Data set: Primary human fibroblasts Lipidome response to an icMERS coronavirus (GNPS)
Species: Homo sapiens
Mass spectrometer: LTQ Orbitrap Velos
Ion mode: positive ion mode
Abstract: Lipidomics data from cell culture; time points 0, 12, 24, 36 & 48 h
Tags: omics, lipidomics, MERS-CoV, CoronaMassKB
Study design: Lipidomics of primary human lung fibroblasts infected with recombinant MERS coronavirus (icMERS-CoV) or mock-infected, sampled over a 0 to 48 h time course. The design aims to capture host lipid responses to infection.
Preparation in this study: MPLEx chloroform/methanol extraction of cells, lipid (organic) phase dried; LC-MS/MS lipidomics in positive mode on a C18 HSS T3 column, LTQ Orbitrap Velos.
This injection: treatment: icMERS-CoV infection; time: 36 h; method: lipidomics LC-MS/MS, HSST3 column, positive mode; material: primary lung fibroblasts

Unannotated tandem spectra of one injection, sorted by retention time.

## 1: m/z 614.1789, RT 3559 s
#mz	relative abundance
221.1434	3
222.2280	2
223.1103	3
283.1060	5
284.0951	2
285.2141	2
355.1704	20
356.1852	31
357.1474	100
358.1507	56
359.1460	67
373.2092	5
374.2148	3
375.1491	4
580.2810	3
581.2471	13
596.4249	3
597.2852	9

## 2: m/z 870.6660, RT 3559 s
#mz	relative abundance
106.9029	5
109.9590	4
184.0727	100
246.0879	39
255.2289	6
260.1011	8
307.2669	7
309.2774	11
391.8485	5
424.0981	5
469.1487	4
505.9492	5
533.1070	6
544.1302	4
605.5604	6
646.5565	5
685.6052	12
741.8058	4

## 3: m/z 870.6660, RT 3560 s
#mz	relative abundance
184.1395	6
246.0971	7
307.3428	7
490.4934	4
605.6743	7
615.7283	7
684.8616	7
685.7321	100
687.6267	6
729.6243	4
772.7477	5
796.4662	4
810.7701	7
811.7391	20
812.7721	27
834.8875	5
852.8485	30
853.8679	8

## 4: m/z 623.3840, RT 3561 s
#mz	relative abundance
399.1343	4
455.1966	32
511.2591	100
567.3210	23
623.3843	2

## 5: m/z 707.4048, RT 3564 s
#mz	relative abundance
184.0199	61
184.9516	5
322.0147	31
333.3243	26
351.3497	100
366.3444	2
563.7025	2
564.6777	6
565.6395	25
566.6279	13
583.7001	2
587.6654	2
609.5734	3
648.5902	2
649.6829	2
651.5891	3
688.6953	11
690.2855	77

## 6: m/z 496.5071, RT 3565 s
#mz	relative abundance
123.0827	3
139.0132	4
167.0005	6
184.0629	2
283.2494	2
298.3705	2
339.3869	4
397.4493	2
398.4479	4
403.4699	3
439.2926	3
440.2541	13
443.5067	10
461.5084	100
466.5655	5
477.7016	3
478.5797	31
479.5396	56

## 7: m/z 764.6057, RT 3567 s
#mz	relative abundance
124.9995	3
184.0729	100
185.0764	24
186.0770	10

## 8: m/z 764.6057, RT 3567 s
#mz	relative abundance
184.0617	100
185.0081	24
186.1001	8
378.4172	3
387.3749	1
525.4715	1
526.5425	1
584.7948	1
640.6797	1
745.8276	1
746.8148	4

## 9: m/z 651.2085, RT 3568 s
#mz	relative abundance
184.1925	6
341.3674	7
476.6724	5
519.6047	5
590.7566	7
591.7234	7
592.7595	6
593.5037	12
594.5154	25
595.5666	43
605.5357	5
615.0468	6
615.7964	9
618.6265	6
619.6332	13
632.7086	100
633.6841	74
634.5939	6

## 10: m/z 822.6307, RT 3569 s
#mz	relative abundance
184.0250	100
184.9669	13
186.0325	3
553.5518	2
554.4742	2
639.7354	9
681.7222	54
763.6182	45
764.6973	1
804.9375	1

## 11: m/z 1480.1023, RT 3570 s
#mz	relative abundance
392.4110	36
718.7336	36
719.8203	19
720.7501	100
721.7498	64
728.7637	56
729.7268	46
734.7258	75
735.8060	30
746.7809	74
747.7526	42
752.6625	89
753.6758	91
760.7241	78
761.7457	48
762.7179	39
980.0043	29
1002.0282	26

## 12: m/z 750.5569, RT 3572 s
#mz	relative abundance
120.9657	3
164.0079	11
184.0727	100
185.0764	32
186.0769	26
187.0811	4
359.2556	7
361.2722	11
364.2549	5
387.2887	16
390.2750	4
439.1867	2
441.2363	3
495.2484	3
587.5413	4
609.5258	3
707.4968	16
738.9052	2

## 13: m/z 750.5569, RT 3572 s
#mz	relative abundance
184.0780	52
185.0811	15
186.0633	15
359.3468	18
361.3960	21
364.2756	100
365.2756	5
387.3092	34
390.2900	94
392.3236	77
412.3742	8
609.6609	17
626.6956	7
627.7425	5
652.5480	4
663.6405	36
707.6008	72
732.6494	62

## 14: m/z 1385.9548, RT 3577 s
#mz	relative abundance
659.9168	21
723.7176	13
767.8763	26
820.9456	100
1183.0458	47
1183.8956	26
1368.3059	26

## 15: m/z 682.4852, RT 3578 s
#mz	relative abundance
251.2215	5
309.2819	4
358.2977	5
401.4110	4
413.3067	7
495.6811	4
502.5584	7
507.4889	4
514.5575	4
533.7404	5
551.7186	4
562.8120	20
592.5061	5
608.6498	10
626.7526	13
646.7516	12
664.7188	34
665.6522	100

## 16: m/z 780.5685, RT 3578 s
#mz	relative abundance
184.1469	3
365.4438	3
387.3593	22
388.3615	40
389.3575	25
390.4199	3
391.4557	3
392.3643	66
393.3574	100
394.3568	54
418.5008	3
419.4813	3
420.4941	3
637.7439	4
638.8815	5
639.6998	50
761.7897	3
762.7196	36

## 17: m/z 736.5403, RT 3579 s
#mz	relative abundance
104.1066	1
124.9992	3
184.0726	100
185.0762	26
186.0769	11
294.3143	31
295.3178	34
296.3213	7
495.2636	5
551.3254	6
607.3876	4

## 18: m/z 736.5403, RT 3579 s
#mz	relative abundance
184.0739	75
185.0640	19
186.1295	4
283.3293	2
448.4640	3
449.3509	2
496.5264	1
551.6835	2
590.8422	2
595.6986	1
607.5520	4
663.5825	100
664.8163	2
692.7012	4
693.7179	2
717.8287	1
718.8389	4
719.7048	2

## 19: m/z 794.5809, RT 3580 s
#mz	relative abundance
184.0283	100
508.4883	2
526.4050	13
609.7175	2
611.6676	1
614.7977	3
653.6451	96
654.3519	4
663.5087	2
735.7035	13
751.7141	1
776.8014	1

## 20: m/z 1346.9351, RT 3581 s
#mz	relative abundance
405.2507	6
489.3509	18
584.8135	9
641.5579	12
657.8348	52
702.8219	6
762.7794	100
763.7682	53
819.1387	4
861.1975	7
981.8944	20
1143.9608	24
1329.1525	17

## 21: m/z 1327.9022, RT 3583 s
#mz	relative abundance
327.0247	2
383.2101	2
439.3620	2
440.3441	9
441.2181	3
495.3394	10
496.3366	15
497.2035	6
551.4850	19
552.5067	12
553.3815	5
607.4962	11
608.4550	22
609.5336	8
663.5916	50
664.6211	100
665.6685	34
762.7690	21

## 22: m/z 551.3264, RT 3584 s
#mz	relative abundance
327.0780	1
328.0793	2
383.1393	11
384.1432	15
439.2023	27
440.2057	61
495.2647	27
496.2675	100
551.3279	3

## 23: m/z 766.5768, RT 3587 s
#mz	relative abundance
184.0107	29
185.1161	10
186.0638	12
264.2920	4
378.3163	100
389.4416	43
390.4393	8
406.3817	6
585.7395	10
586.7512	7
611.6987	5
625.6173	40
663.6401	4
668.6254	4
707.5681	12
723.6222	5
748.6875	22
749.7947	5

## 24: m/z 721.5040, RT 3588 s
#mz	relative abundance
184.0726	100
185.0763	20
218.1710	4
281.7502	3
301.8567	3
481.3989	4
495.2310	15
496.2465	5
551.3198	12
581.5240	4
607.3833	19
628.0354	4
667.6650	3

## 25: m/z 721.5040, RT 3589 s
#mz	relative abundance
184.0770	33
185.1045	7
186.1944	3
580.8497	6
581.6957	22
607.6233	6
663.0118	11
663.6486	100
665.0065	4

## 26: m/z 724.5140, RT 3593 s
#mz	relative abundance
186.0510	5
311.3683	26
361.4409	25
364.3754	79
386.4017	4
460.4161	3
490.5742	3
596.9329	4
600.6276	4
609.5814	4
663.7482	5
664.7834	29
665.5928	100
668.6176	4
681.5969	59
688.6554	3
706.5901	34
707.6765	5

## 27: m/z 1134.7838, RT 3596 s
#mz	relative abundance
282.3156	12
287.0822	25
311.2929	9
358.4203	25
472.1643	24
490.0404	10
498.4137	13
557.7689	37
622.4550	16
648.8489	100
792.9823	34
816.3328	18
946.8531	49
972.9941	12
1044.2750	15
1047.2130	23
1064.0092	49

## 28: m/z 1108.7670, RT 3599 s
#mz	relative abundance
227.1495	72
325.3350	42
418.5042	29
470.0158	100
476.2436	37
500.3666	38
503.4365	51
504.5698	35
604.4977	23
738.7576	43
801.5400	35
849.0073	28
900.5051	41
909.1097	48
929.0331	71
931.1285	22
1050.1561	30
1091.3141	42

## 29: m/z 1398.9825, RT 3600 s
#mz	relative abundance
474.8928	12
614.4518	7
747.4442	11
748.9493	15
760.9230	42
764.6572	24
770.6634	17
788.8929	100
789.8923	75
790.9797	16
817.0767	18
840.0182	36
1068.2192	9
1286.2898	19
1299.2523	25
1341.4637	12
1357.8186	13
1395.3998	20

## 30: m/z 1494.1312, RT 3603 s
#mz	relative abundance
124.9994	3
125.1429	3
146.1673	3
184.0726	100
297.0095	3
361.8095	3
539.8043	2
551.3104	4
605.5469	44
606.5529	59
607.5541	23
622.7033	3
646.2292	3
949.8531	3
962.3533	3
1024.8534	3
1158.0950	5
1269.7368	5

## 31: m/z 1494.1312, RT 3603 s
#mz	relative abundance
605.7068	64
606.7038	100
607.6930	50
608.7160	1
746.0707	5
746.7269	36
747.7139	59
748.6954	33
749.3853	1
762.8317	1

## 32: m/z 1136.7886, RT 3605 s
#mz	relative abundance
295.3331	46
309.3077	66
526.5179	81
554.3629	52
576.9702	54
614.6957	80
640.6205	57
648.7729	53
673.5797	42
810.8698	66
895.8547	40
920.8690	47
956.8165	100
1059.8149	54
1102.4923	46
1105.0715	82
1119.2365	60
1120.0397	76

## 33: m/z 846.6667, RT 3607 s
#mz	relative abundance
184.1165	45
283.3253	4
309.3793	5
506.5059	3
507.5504	3
552.4689	3
591.6714	13
659.8019	4
660.8122	4
661.7598	100
663.7532	6
684.8040	4
705.7195	48
786.7354	5
787.8074	20
788.7568	21
828.7631	15
829.8922	7

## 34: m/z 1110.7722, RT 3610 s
#mz	relative abundance
284.2739	24
384.4572	20
446.2604	21
502.4373	16
506.3443	27
550.4941	18
716.6472	14
808.9048	18
826.6364	11
1051.3933	10
1053.1873	11
1054.0284	11
1061.9965	10
1077.1560	13
1078.8804	48
1080.6555	17
1093.2184	55
1110.7673	100

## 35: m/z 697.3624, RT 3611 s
#mz	relative abundance
305.2998	18
322.3027	3
323.3208	100
324.0971	2
340.0158	28
566.5967	6
677.9803	2
679.1387	8
680.4059	86

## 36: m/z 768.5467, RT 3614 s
#mz	relative abundance
164.0167	2
184.0684	2
378.3251	3
379.3500	4
380.3824	2
389.4511	1
390.4081	2
391.3994	1
605.8237	2
627.6619	100
628.4620	3
636.8738	1
645.6992	2
709.6665	12
711.7842	1
725.6232	52
726.3364	2
750.7496	2

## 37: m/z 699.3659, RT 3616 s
#mz	relative abundance
207.2479	2
209.1781	1
323.3489	80
324.4046	28
325.4021	43
340.1689	10
341.1148	7
342.0802	17
453.5263	2
552.8487	1
568.8168	9
580.4279	1
581.8126	2
639.0037	2
680.2606	1
680.9099	12
681.7981	43
682.4698	100

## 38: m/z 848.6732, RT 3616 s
#mz	relative abundance
184.0159	32
184.9718	2
246.0750	4
564.5387	1
605.7798	1
661.7057	2
662.7274	2
663.7208	18
665.6891	3
707.7146	100
708.6941	2
785.7307	1
789.5879	31
790.7018	10
816.9398	2
819.0112	1
830.8257	11
831.7676	4

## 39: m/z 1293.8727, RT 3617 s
#mz	relative abundance
416.3459	14
501.5877	16
555.7133	15
564.8574	22
584.6156	14
586.6707	29
604.7781	35
639.5271	16
690.0546	27
928.7574	32
932.8451	13
983.8081	19
1069.8951	15
1091.1141	100
1222.6545	21
1230.1539	15
1275.5878	36
1276.3602	30

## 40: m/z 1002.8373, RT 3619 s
#mz	relative abundance
309.2777	11
311.2933	11
340.3924	100
378.1829	3

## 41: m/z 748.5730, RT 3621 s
#mz	relative abundance
124.9995	1
184.0728	100
185.0764	13
186.0771	7
605.5490	1
606.5475	1
607.5542	11

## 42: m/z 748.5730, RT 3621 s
#mz	relative abundance
184.0457	23
185.0278	4
186.1118	1
364.3719	2
605.6588	8
606.6973	13
607.7003	100

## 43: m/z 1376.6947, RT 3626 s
#mz	relative abundance
586.7462	28
669.6639	32
693.8253	32
780.5969	22
789.9048	39
791.7728	49
810.8719	38
1003.8289	24
1011.0371	100
1016.7334	22
1135.1704	27
1171.9680	35
1172.9784	63
1173.9982	24
1194.3314	21
1278.1158	29
1344.2188	44
1359.2341	73

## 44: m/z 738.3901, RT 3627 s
#mz	relative abundance
184.0941	8
311.3057	8
361.2550	20
369.4276	4
378.2888	70
400.3440	7
459.3395	4
558.6495	11
576.6747	4
597.6798	6
613.6097	5
614.7144	5
663.5143	16
665.6459	7
679.7994	4
695.6156	100
720.0057	11
720.7413	28

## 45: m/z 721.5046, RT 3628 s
#mz	relative abundance
184.0981	100
185.1342	6
371.1909	2
449.5114	1
537.8304	1
579.7610	11
580.7724	20
657.8973	1
663.7151	3
665.7346	1
691.7184	1
702.7668	2
703.8087	5

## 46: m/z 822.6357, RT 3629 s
#mz	relative abundance
184.0641	100
185.1051	1
264.2958	2
510.5334	3
639.6978	2
642.8803	4
660.8275	1
681.7070	80
682.5551	1
762.7242	6
763.7323	12

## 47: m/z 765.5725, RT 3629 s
#mz	relative abundance
124.9994	3
144.1027	2
184.0727	100
185.0763	35
186.0769	25
187.0807	4
250.2517	5
251.2563	2
262.2519	40
263.2554	25
264.2668	3
265.2721	2
280.2629	4
281.2667	3
340.3193	2
573.5792	1
585.5769	2
587.5999	2

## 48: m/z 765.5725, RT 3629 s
#mz	relative abundance
184.0357	79
185.0320	28
186.0649	18
262.2637	48
263.2731	18
264.3192	3
378.2942	3
388.4435	3
572.7746	3
584.7363	72
585.6968	100
586.7693	8
587.7959	14
602.6890	15
603.7268	28
624.6965	7
667.5972	10
747.7056	6

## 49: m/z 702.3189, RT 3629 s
#mz	relative abundance
311.3134	1
313.3039	2
339.3202	24
364.2972	100
365.2039	3
390.3115	11
392.4124	9
503.3333	1
524.5679	1
561.7257	1
584.8105	5
604.7473	1
645.6638	2
683.8496	7
684.6823	24
685.6433	3

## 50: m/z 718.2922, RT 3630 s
#mz	relative abundance
184.0994	28
325.3397	3
326.3566	4
339.3737	18
340.3724	21
341.4079	3
364.3397	3
365.3208	3
378.3628	100
379.3607	99
380.3675	12
392.3681	21
393.3786	21
394.3747	3
576.7048	3
577.6748	49
699.6788	37
700.7360	12

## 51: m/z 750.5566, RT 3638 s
#mz	relative abundance
138.1198	6
184.0729	100
185.0768	28
186.0768	18
192.9904	8
248.7938	6
259.8963	6
264.1970	7
359.2566	11
364.2685	8
387.2874	35
410.7635	6
420.0898	6
495.2579	22
598.8815	7
609.5626	11
681.2159	7
691.0858	7

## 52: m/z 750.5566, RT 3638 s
#mz	relative abundance
184.0317	24
185.1206	16
359.3357	17
361.3986	9
364.3430	100
365.3352	9
387.3895	38
390.2798	78
392.3020	61
607.7226	25
608.8648	23
609.7344	79
626.6938	8
649.6451	9
663.6525	50
689.9547	8
707.6252	17
732.5648	51

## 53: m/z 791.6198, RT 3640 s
#mz	relative abundance
124.9995	3
184.0727	100
185.0762	34
186.0769	24
187.0808	3
262.2515	3
263.2554	2
264.2670	3
265.2713	2

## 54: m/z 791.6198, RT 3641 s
#mz	relative abundance
184.0053	100
184.9805	40
186.0125	31
186.9735	5
262.2994	7
263.1995	3
264.2940	6
265.2340	3
606.6342	3
610.7305	12
611.6727	41
612.6902	2
613.7412	7
628.8070	5
629.7224	14
650.6909	2
748.7264	5
773.7871	2

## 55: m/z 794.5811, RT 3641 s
#mz	relative abundance
184.0262	38
264.3265	1
368.4297	2
369.3755	1
407.4084	2
508.5167	1
526.4888	4
611.6998	1
614.7888	5
632.7455	2
639.7578	3
652.6669	2
653.6652	100
654.6393	2
734.9656	5
735.6536	23
751.6864	11
776.7035	5

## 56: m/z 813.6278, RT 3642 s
#mz	relative abundance
184.0445	100
185.0519	12
186.0595	2
208.0468	1
606.7189	1
628.6849	5
629.6659	2
630.6733	3
726.6886	1
752.8981	2
753.7083	14
754.6790	20
795.8313	14

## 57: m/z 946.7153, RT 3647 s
#mz	relative abundance
101.0036	6
150.0212	6
168.9294	6
184.0726	100
252.2695	8
264.0912	6
264.2680	88
282.2793	13
284.3289	24
384.3393	6
399.7369	7
495.2475	9
516.3428	6
559.6343	7
604.6028	13
674.3427	6
689.6019	6
867.5084	6

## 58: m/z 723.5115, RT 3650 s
#mz	relative abundance
184.1460	25
185.0967	9
186.1705	3
365.2761	3
371.1735	4
373.0699	6
599.7100	22
607.6841	9
608.5473	7
663.6041	46
664.5597	100
667.5018	18
676.7758	3
678.7125	7
704.8876	9
705.7363	20
706.6455	24
714.2670	4

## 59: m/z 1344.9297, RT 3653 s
#mz	relative abundance
512.2841	37
576.1985	30
611.6301	48
659.8012	29
733.6061	30
735.6897	28
761.0197	32
761.8533	39
789.7974	42
976.0244	25
1000.9950	36
1088.8723	54
1143.0652	24
1249.8857	63
1289.4426	26
1310.4952	27
1326.9370	100
1327.7146	28

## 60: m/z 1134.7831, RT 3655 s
#mz	relative abundance
290.1572	9
309.3439	100
574.5942	12
591.6102	8
595.7588	16
647.7653	10
686.7610	11
784.7463	9
810.6960	16
853.9326	12
971.8522	8
973.0145	80
985.2996	28
1015.9287	17
1027.9263	8
1089.3169	8
1117.2180	37
1118.2318	12

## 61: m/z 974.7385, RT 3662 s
#mz	relative abundance
614.6936	2
630.7676	5
631.7605	11
632.7751	21
648.9140	2
649.8005	3
650.7407	7
794.8221	2
812.8884	2
956.8717	100
958.0292	3

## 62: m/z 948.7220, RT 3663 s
#mz	relative abundance
604.7367	6
605.7372	15
606.7152	19
607.3899	1
622.7322	2
623.7014	3
624.7334	9
768.9070	2
786.8665	1
930.8527	100
931.8413	5

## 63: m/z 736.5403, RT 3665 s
#mz	relative abundance
124.9994	3
184.0728	100
185.0765	26
186.0772	10
266.2832	1
294.3145	11
612.5641	3

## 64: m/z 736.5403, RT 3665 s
#mz	relative abundance
184.0314	100
185.0165	31
186.0615	8
294.3232	10
378.3437	2
551.6932	2
590.8134	2
595.5417	7
607.5929	3
612.6825	17
663.5060	38
675.7477	3
676.8242	4
678.7665	3
701.7806	4
717.7806	7
718.7158	17
719.7024	8

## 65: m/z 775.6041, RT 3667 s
#mz	relative abundance
184.0473	100
185.0190	15
186.0707	1
414.3818	2
606.7660	2
633.6333	2
634.6906	4
650.8859	2
651.7306	4
652.7688	1
677.7465	1
716.6885	1
731.6530	8
732.6533	12
756.8572	4
757.8468	6

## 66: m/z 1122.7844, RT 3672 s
#mz	relative abundance
309.3311	50
486.4434	30
495.5155	37
497.1946	31
512.3909	29
514.3334	25
519.4330	23
548.5762	23
640.8639	26
814.5168	22
830.8062	25
884.7694	25
973.4828	30
1049.1423	35
1051.3785	41
1065.1370	31
1078.2178	33
1105.0809	100

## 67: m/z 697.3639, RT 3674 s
#mz	relative abundance
165.1439	1
305.3069	19
323.3278	100
340.0154	29
566.7027	9
580.7017	1
585.5080	1
636.6570	1
637.5012	1
639.7795	2
640.7140	2
641.5117	5
650.8196	1
661.6676	1
678.8838	13
680.2542	100
680.9421	3

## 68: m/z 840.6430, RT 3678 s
#mz	relative abundance
184.0262	100
184.9310	6
186.0865	2
469.6854	2
470.6918	2
576.4478	2
633.7544	1
654.7863	2
655.6868	61
656.5037	1
742.7949	2
780.7959	2
781.6558	8
782.6857	3
793.7297	4
821.9290	2
822.8260	5
823.7191	2

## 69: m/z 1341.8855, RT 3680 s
#mz	relative abundance
496.3798	50
746.8324	98
751.9692	53
760.0369	77
773.7791	51
774.8857	67
776.8657	90
799.6127	44
829.0864	57
972.9363	66
1044.9172	45
1159.0704	100
1266.1420	68
1274.9730	42
1282.4023	68
1310.3387	58
1323.3107	50
1324.1040	51

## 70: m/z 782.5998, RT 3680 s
#mz	relative abundance
95.0855	4
121.1009	4
146.9814	12
164.0079	4
184.0728	100
264.2679	6
294.3149	4
295.3181	5
389.3046	54
390.3078	100
391.3109	68
392.2916	12
393.2950	17
394.2978	10
577.5143	4
599.4988	12
641.5952	3
723.4877	8

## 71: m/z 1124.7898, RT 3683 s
#mz	relative abundance
499.6007	12
515.7081	11
548.5291	9
550.3860	10
618.6135	8
764.8577	8
770.7932	12
824.7825	9
841.8444	14
1015.0518	12
1025.0591	11
1033.8241	9
1037.0492	11
1065.0110	19
1089.2183	11
1093.2579	15
1107.2031	100
1108.1207	27

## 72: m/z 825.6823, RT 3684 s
#mz	relative abundance
184.0240	100
184.9017	6
455.6645	5
456.6873	1
642.7702	2
683.5929	5
684.7336	81
685.7546	3
713.9104	2
749.8984	1
765.7812	4
766.6863	25
767.8401	2
769.6160	2
807.8038	38
808.6495	3

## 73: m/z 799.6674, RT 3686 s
#mz	relative abundance
184.0325	100
184.9936	2
657.7446	3
658.6902	42
659.4009	2
739.7025	1
740.6860	5
781.7572	28
782.4542	1

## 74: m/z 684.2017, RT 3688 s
#mz	relative abundance
149.0445	28
167.0550	9
221.0836	34
223.0630	7
225.0422	30
239.0942	22
281.0505	10
285.0090	20
295.1024	3
299.0610	18
341.0171	54
355.0690	62
359.0276	100
400.9838	11
415.0356	3
418.9944	7
429.0877	39
475.0021	6
